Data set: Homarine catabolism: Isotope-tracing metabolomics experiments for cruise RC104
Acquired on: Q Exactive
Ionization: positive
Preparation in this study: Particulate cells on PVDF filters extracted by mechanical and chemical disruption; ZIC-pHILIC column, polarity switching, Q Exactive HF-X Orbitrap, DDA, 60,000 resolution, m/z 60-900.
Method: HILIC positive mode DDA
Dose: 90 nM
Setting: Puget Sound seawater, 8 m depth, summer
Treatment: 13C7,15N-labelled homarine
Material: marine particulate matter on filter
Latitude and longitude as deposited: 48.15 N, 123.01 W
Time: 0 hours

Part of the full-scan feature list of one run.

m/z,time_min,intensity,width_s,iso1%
187.1262,23.06,8.5e3,19,-
103.5524,23.06,8.5e3,10,-
747.8304,23.06,8.3e3,14,-
214.9711,23.06,7.3e3,19,-
470.9376,23.06,7.2e3,12,-
439.9938,23.08,1.2e4,22,-
74.5311,23.08,9.9e3,42,-
89.0795,23.08,9.4e3,14,-
434.9291,23.08,8.8e3,25,-
119.9949,23.08,8.1e3,17,-
519.8885,23.08,6.9e3,23,-
468.9048,23.08,6.8e3,17,-
496.9170,23.11,2.4e4,222,48
501.9132,23.11,2.2e4,74,-
116.1072,23.11,1.4e4,51,-
125.0470,23.11,1.3e4,53,-
353.9808,23.11,1.2e4,47,-
226.0340,23.11,1.0e4,13,-
257.9620,23.11,9.5e3,8,-
175.9810,23.11,7.9e3,10,-
198.0089,23.13,3.6e4,6,-
271.0077,23.13,2.8e4,69,-
236.0737,23.13,2.0e4,41,-
542.9397,23.13,2.0e4,23,-
138.0274,23.13,1.8e4,140,-
397.9707,23.13,1.6e4,68,-
185.0258,23.13,1.6e4,80,-
663.8605,23.13,1.2e4,55,-
254.9987,23.13,1.1e4,23,-
254.9654,23.13,1.1e4,103,-
106.0378,23.13,1.1e4,91,-
269.9737,23.13,9.5e3,76,-
137.0559,23.13,9.5e3,47,-
525.8931,23.13,8.8e3,14,-
603.8932,23.13,8.2e3,25,-
316.9951,23.13,6.9e3,14,-
352.9798,23.15,2.2e4,62,-
142.0017,23.15,1.7e4,42,-
368.9574,23.15,1.4e4,69,-
308.9901,23.15,1.1e4,14,-
225.0377,23.15,9.8e3,14,-
544.9376,23.15,9.1e3,28,-
295.9778,23.15,8.1e3,9,-
112.0872,23.15,7.5e3,14,-
270.0108,23.18,2.9e4,61,-
95.0476,23.18,1.8e4,33,-
100.0396,23.18,1.7e4,38,-
259.0204,23.18,1.6e4,54,-
165.0508,23.18,1.5e4,74,-
93.0452,23.18,8.0e3,12,-
169.0470,23.18,7.8e3,20,-
200.0420,23.20,4.2e4,116,-
182.0340,23.20,3.3e4,24,-
232.9835,23.20,3.0e4,79,-
647.8832,23.20,1.3e4,70,-
174.9931,23.20,1.3e4,58,-
416.9777,23.20,1.2e4,38,-
229.9497,23.20,1.2e4,45,-
153.0327,23.20,7.7e3,27,-
165.0638,23.22,4.8e4,10,-
140.0167,23.22,1.3e4,29,-
123.0654,23.22,1.3e4,56,-
543.9408,23.22,1.0e4,12,-
238.0346,23.22,9.7e3,19,-
140.0667,23.24,3.8e4,71,-
215.1455,23.24,1.4e4,18,-
109.1014,23.24,9.1e3,24,-
147.0077,23.24,8.7e3,8,-
186.1851,23.27,1.4e4,39,-
354.9774,23.27,1.2e4,52,-
144.0431,23.27,1.2e4,60,-
145.0970,23.27,1.1e4,66,-
242.9955,23.27,1.1e4,76,-
199.0534,23.27,1.1e4,7,-
304.9366,23.27,1.1e4,120,-
241.0226,23.27,9.6e3,29,-
141.0064,23.27,9.6e3,49,-
209.0701,23.27,9.4e3,18,-
454.9599,23.27,7.8e3,8,-
88.0222,23.27,7.2e3,13,-
128.9535,23.29,4.6e4,7,-
62.9824,23.29,4.4e4,8,-
112.0620,23.29,3.8e4,30,-
334.0892,23.29,3.5e4,34,-
142.9962,23.29,2.4e4,55,-
69.0454,23.29,2.3e4,24,-
336.1222,23.29,1.6e4,20,-
89.0602,23.29,1.6e4,24,-
172.1524,23.29,1.5e4,65,-
97.0400,23.29,1.5e4,26,-
186.9438,23.29,1.4e4,8,-
96.0560,23.29,1.4e4,15,-
244.0235,23.29,1.3e4,11,-
228.1050,23.29,1.3e4,38,-
230.0843,23.29,1.3e4,59,-
175.9899,23.29,1.2e4,53,-
118.1227,23.29,9.5e3,50,-
375.1157,23.29,8.1e3,16,-
123.6967,23.29,7.9e3,8,-
112.0759,23.29,7.0e3,31,-
222.0572,23.31,2.7e4,69,-
201.0299,23.31,1.7e4,67,-
243.0163,23.31,1.5e4,27,-
329.9638,23.31,1.3e4,80,-
558.9172,23.31,1.1e4,102,-
359.1381,23.31,7.4e3,7,-
285.9889,23.31,6.9e3,11,-
247.9602,23.34,3.1e4,80,-
288.9999,23.34,2.1e4,41,-
517.8908,23.34,1.6e4,58,-
315.9983,23.34,8.3e3,9,-
226.1800,23.34,8.1e3,9,-
665.8592,23.34,7.1e3,16,-
261.1430,23.36,3.5e4,46,-
144.0517,23.36,2.4e4,91,-
224.0365,23.36,2.4e4,37,-
164.1361,23.36,2.2e4,52,-
412.9470,23.36,1.9e4,79,-
273.1264,23.36,1.9e4,26,-
240.0140,23.36,1.4e4,20,-
438.9973,23.36,1.4e4,31,-
312.0159,23.36,1.3e4,23,-
279.0010,23.36,1.3e4,14,-
344.9550,23.36,1.2e4,89,-
223.0500,23.36,1.2e4,51,-
123.0150,23.36,1.1e4,103,-
330.9750,23.36,9.5e3,39,-
664.8623,23.36,8.3e3,6,-
216.0935,23.38,4.2e4,22,-
120.0326,23.38,4.0e4,26,-
156.9825,23.38,3.9e4,33,-
236.0738,23.38,3.0e4,12,-
183.0781,23.38,2.5e4,59,-
186.0358,23.38,2.0e4,22,-
161.0500,23.38,1.7e4,34,-
123.0553,23.38,1.6e4,39,-
145.0187,23.38,1.3e4,46,-
80.9803,23.38,1.0e4,16,-
648.8844,23.38,8.1e3,18,-
98.9907,23.38,7.8e3,12,-
171.9592,23.40,5.0e4,75,-
77.0392,23.40,3.7e4,20,-
114.9555,23.40,3.3e4,46,-
159.9746,23.40,1.2e4,19,-
346.9496,23.40,1.2e4,13,-
415.9811,23.40,1.2e4,54,-
160.0123,23.42,4.8e4,50,-
226.0212,23.42,4.1e4,76,-
396.9697,23.42,3.6e4,75,-
104.9081,23.42,2.8e4,57,-
142.0480,23.42,2.6e4,75,-
214.9017,23.42,2.0e4,18,-
141.0049,23.42,1.9e4,41,-
122.6880,23.42,1.7e4,16,-
105.0448,23.42,1.7e4,17,-
188.9232,23.42,1.4e4,49,-
225.9839,23.42,1.0e4,29,-
123.1122,23.42,1.0e4,23,-
198.0092,23.44,4.2e4,35,-
165.0639,23.44,4.1e4,17,-
144.1382,23.44,2.0e4,37,-
123.3942,23.44,1.5e4,37,-
115.5573,23.44,1.4e4,19,-
502.9143,23.44,1.4e4,64,-
226.0529,23.44,1.1e4,47,-
152.0359,23.44,9.1e3,49,-
214.2544,23.44,8.9e3,9,-
285.9741,23.44,8.0e3,9,-
429.9110,23.44,7.6e3,8,-
199.0059,23.47,4.9e4,513,-
130.9328,23.47,4.5e4,65,-
414.9802,23.47,2.7e4,73,-
161.0406,23.47,1.8e4,55,-
126.0349,23.47,1.7e4,50,-
242.0194,23.47,1.7e4,48,-
398.9672,23.47,1.6e4,50,-
503.9110,23.47,1.4e4,59,-
178.0228,23.47,1.3e4,36,-
133.9666,23.47,1.1e4,35,-
128.0193,23.47,9.5e3,20,-
262.0492,23.47,8.1e3,14,-
83.0380,23.49,4.7e4,31,-
190.9562,23.49,4.5e4,56,-
159.0302,23.49,4.4e4,28,-
142.0023,23.49,2.3e4,45,-
206.9339,23.49,2.0e4,28,-
301.9516,23.49,1.6e4,46,-
191.9570,23.49,1.5e4,24,-
167.0126,23.49,1.4e4,47,-
135.1015,23.49,1.1e4,43,-
218.0026,23.49,1.1e4,45,-
254.9654,23.49,1.1e4,31,-
226.0341,23.49,9.3e3,21,-
200.0445,23.49,9.2e3,24,-
159.0155,23.51,4.2e4,58,-
98.9950,23.51,4.0e4,89,-
257.9619,23.51,1.4e4,29,-
198.0117,23.51,1.3e4,30,-
183.0323,23.51,1.3e4,70,-
91.0547,23.51,8.0e3,12,-
436.3419,23.54,3.9e4,10,-
233.9803,23.54,3.6e4,329,-
180.0728,23.54,2.3e4,31,-
279.1589,23.54,1.8e4,15,-
150.0266,23.54,1.4e4,28,-
186.9608,23.54,1.3e4,98,-
98.9890,23.54,9.3e3,64,-
101.0217,23.54,8.8e3,16,-
149.0597,23.54,8.6e3,15,-
158.1539,23.54,8.3e3,8,-
123.0661,23.54,7.9e3,7,-
184.0291,23.56,2.8e4,80,-
345.9414,23.56,2.3e4,68,-
331.0105,23.56,1.7e4,49,-
117.0511,23.56,1.5e4,31,-
192.9539,23.56,1.3e4,62,-
512.8946,23.56,1.2e4,59,-
178.0140,23.56,1.2e4,48,-
315.0034,23.56,1.1e4,52,-
168.0501,23.56,1.1e4,24,-
116.9885,23.56,9.0e3,27,-
99.0407,23.58,4.6e4,65,-
305.9613,23.58,1.1e4,56,-
74.0328,23.58,8.3e3,12,-
201.0012,23.58,8.3e3,16,-
115.1232,23.60,4.5e4,52,-
77.0391,23.60,2.8e4,5,-
111.5410,23.60,1.4e4,15,-
208.9669,23.60,1.3e4,36,-
177.0261,23.60,1.2e4,56,-
197.0168,23.60,1.0e4,12,-
184.0316,23.60,1.0e4,10,-
181.9387,23.60,9.4e3,16,-
241.0099,23.60,8.3e3,8,-
123.1168,23.60,8.0e3,15,-
92.0373,23.62,4.0e4,11,-
145.0276,23.62,2.6e4,54,-
361.9189,23.62,1.1e4,62,-
187.1262,23.62,1.0e4,8,-
603.8938,23.62,9.3e3,11,-
156.9851,23.62,8.7e3,23,-
186.0542,23.62,8.2e3,11,-
141.0064,23.62,8.2e3,15,-
144.0333,23.62,7.5e3,11,-
176.0253,23.65,4.9e4,48,-
238.9878,23.65,3.5e4,453,-
83.0177,23.65,1.7e4,64,-
519.8883,23.65,1.0e4,15,-
198.0007,23.65,9.9e3,18,-
159.9746,23.65,9.2e3,15,-
127.0727,23.67,1.8e4,37,-
234.1151,23.67,1.6e4,45,-
238.0348,23.67,1.1e4,20,-
127.0866,23.67,1.0e4,27,-
161.0131,23.67,8.7e3,11,-
115.0592,23.67,8.3e3,9,-
199.0081,23.67,7.9e3,16,-
419.3150,23.69,4.0e4,11,-
236.0739,23.69,3.2e4,33,-
99.9709,23.69,2.5e4,63,-
144.0309,23.69,2.3e4,55,-
216.0051,23.69,2.1e4,31,-
219.9706,23.69,1.1e4,22,-
202.0046,23.69,1.0e4,11,-
166.0733,23.69,1.0e4,7,-
309.9535,23.69,9.2e3,16,-
111.1170,23.69,8.5e3,22,-
101.9845,23.72,4.4e4,101,-
159.0076,23.72,4.1e4,76,-
247.9829,23.72,3.9e4,84,-
99.9877,23.72,1.8e4,26,-
119.9949,23.72,1.0e4,30,-
257.9863,23.72,1.0e4,15,-
128.0193,23.72,9.7e3,17,-
74.5311,23.72,9.5e3,10,-
157.0306,23.72,8.9e3,27,-
125.9862,23.72,8.0e3,11,-
244.1904,23.72,7.5e3,10,-
253.9521,23.72,7.4e3,11,-
101.0280,23.74,4.5e4,50,-
165.0639,23.74,3.6e4,17,-
134.9988,23.74,3.0e4,31,-
102.0133,23.74,1.8e4,49,-
203.0064,23.74,1.7e4,8,-
95.0400,23.74,1.2e4,50,-
256.9755,23.74,1.2e4,28,-
136.0617,23.74,1.1e4,20,-
92.0432,23.74,1.0e4,8,-
159.0301,23.76,3.5e4,5,-
212.9382,23.76,3.1e4,30,26
289.9839,23.76,1.8e4,28,-
150.9763,23.76,1.7e4,11,-
201.0205,23.76,1.6e4,50,-
199.1692,23.76,1.5e4,27,-
200.0341,23.76,1.3e4,61,-
137.0500,23.76,1.3e4,19,-
224.9871,23.76,1.2e4,38,-
84.0380,23.76,6.7e3,9,-
141.0216,23.76,6.6e3,9,-
94.5440,23.78,2.5e4,83,-
319.1149,23.78,1.4e4,25,-
88.0236,23.78,1.3e4,15,-
98.9903,23.78,1.2e4,21,-
349.9126,23.78,8.6e3,8,-
152.1280,23.78,8.3e3,15,-
156.9905,23.78,6.8e3,9,-
145.9342,23.80,2.1e4,81,-
134.9634,23.80,1.3e4,35,-
199.9959,23.80,1.3e4,27,-
153.0327,23.80,1.0e4,12,-
119.0622,23.80,9.7e3,34,-
418.9514,23.80,7.7e3,10,-
156.0766,23.80,7.2e3,11,-
123.3943,23.83,1.5e4,24,-
221.9866,23.83,1.4e4,17,-
237.9538,23.83,1.3e4,11,-
269.9737,23.83,1.1e4,8,-
345.9153,23.83,1.1e4,10,-
214.9711,23.83,1.1e4,39,-
88.1125,23.83,8.8e3,27,-
185.0573,23.83,8.0e3,8,-
305.9564,23.83,6.7e3,8,-
179.9966,23.85,3.5e4,29,-
236.9530,23.85,3.3e4,12,-
239.9639,23.85,2.6e4,40,-
172.9583,23.85,2.0e4,24,-
303.9586,23.85,1.8e4,13,-
134.0124,23.85,1.7e4,44,-
238.9506,23.85,1.6e4,12,-
225.9838,23.85,1.4e4,15,-
180.9974,23.85,1.3e4,33,-
197.9718,23.85,1.3e4,46,-
283.9536,23.85,1.2e4,27,-
96.0239,23.85,1.1e4,29,-
156.9453,23.85,1.1e4,15,-
198.9618,23.85,1.0e4,15,-
129.0658,23.85,8.9e3,7,-
170.9252,23.85,8.7e3,14,-
223.9864,23.87,4.8e4,36,-
267.9761,23.87,3.3e4,42,-
302.9246,23.87,3.0e4,11,-
333.9477,23.87,1.3e4,11,-
222.0238,23.87,1.0e4,7,-
213.2811,23.90,2.1e4,38,-
198.0071,23.90,2.0e4,25,-
328.9039,23.90,1.6e4,10,-
81.5211,23.90,1.5e4,43,-
304.9219,23.90,1.4e4,7,-
237.0007,23.90,1.0e4,12,-
222.9523,23.92,4.1e4,21,-
218.9550,23.92,3.2e4,28,25
368.8965,23.92,2.2e4,11,-
101.0349,23.92,2.1e4,28,-
181.9941,23.92,1.3e4,37,-
222.9169,23.92,1.3e4,15,-
266.9420,23.92,1.2e4,8,-
180.9602,23.92,1.1e4,16,-
179.9633,23.92,1.1e4,10,-
92.0434,23.92,1.0e4,8,-
92.0373,23.94,2.5e4,11,-
289.9579,23.94,2.1e4,15,-
311.9658,23.94,1.6e4,28,-
223.0207,23.94,1.0e4,15,-
220.9898,23.97,1.3e4,25,-
236.8969,23.97,1.1e4,18,-
145.0970,23.97,7.6e3,16,-
312.0159,23.97,6.7e3,12,-
288.9240,23.99,3.3e4,35,-
178.9626,23.99,3.3e4,28,-
224.9499,23.99,1.7e4,17,-
466.8355,23.99,1.4e4,9,-
214.1470,23.99,1.2e4,56,-
417.8708,23.99,1.1e4,8,-
290.9214,23.99,1.0e4,14,-
77.0392,24.01,3.2e4,24,-
156.0767,24.03,1.4e4,10,-
220.9526,24.03,1.4e4,19,-
104.0494,24.03,1.3e4,55,-
98.0604,24.03,1.1e4,22,-
204.9420,24.03,1.1e4,14,-
160.0227,24.06,3.4e4,67,-
142.0047,24.06,2.7e4,5,-
196.9731,24.06,2.6e4,20,-
175.0535,24.06,1.8e4,12,-
123.9856,24.06,1.7e4,5,-
232.1128,24.06,1.6e4,55,-
60.0644,24.06,1.3e4,13,-
91.0547,24.06,9.9e3,18,-
261.9458,24.08,2.9e4,25,-
391.8654,24.08,2.0e4,10,-
73.0848,24.08,2.0e4,35,-
84.0449,24.08,1.7e4,20,-
279.1587,24.08,1.3e4,12,-
210.0582,24.09,4.3e4,57,-
96.0812,24.09,2.5e4,48,-
116.0707,24.09,2.3e4,21,-
131.0814,24.09,1.7e4,20,-
115.0949,24.09,1.4e4,24,-
214.0311,24.09,1.3e4,51,-
179.0102,24.12,3.7e4,17,-
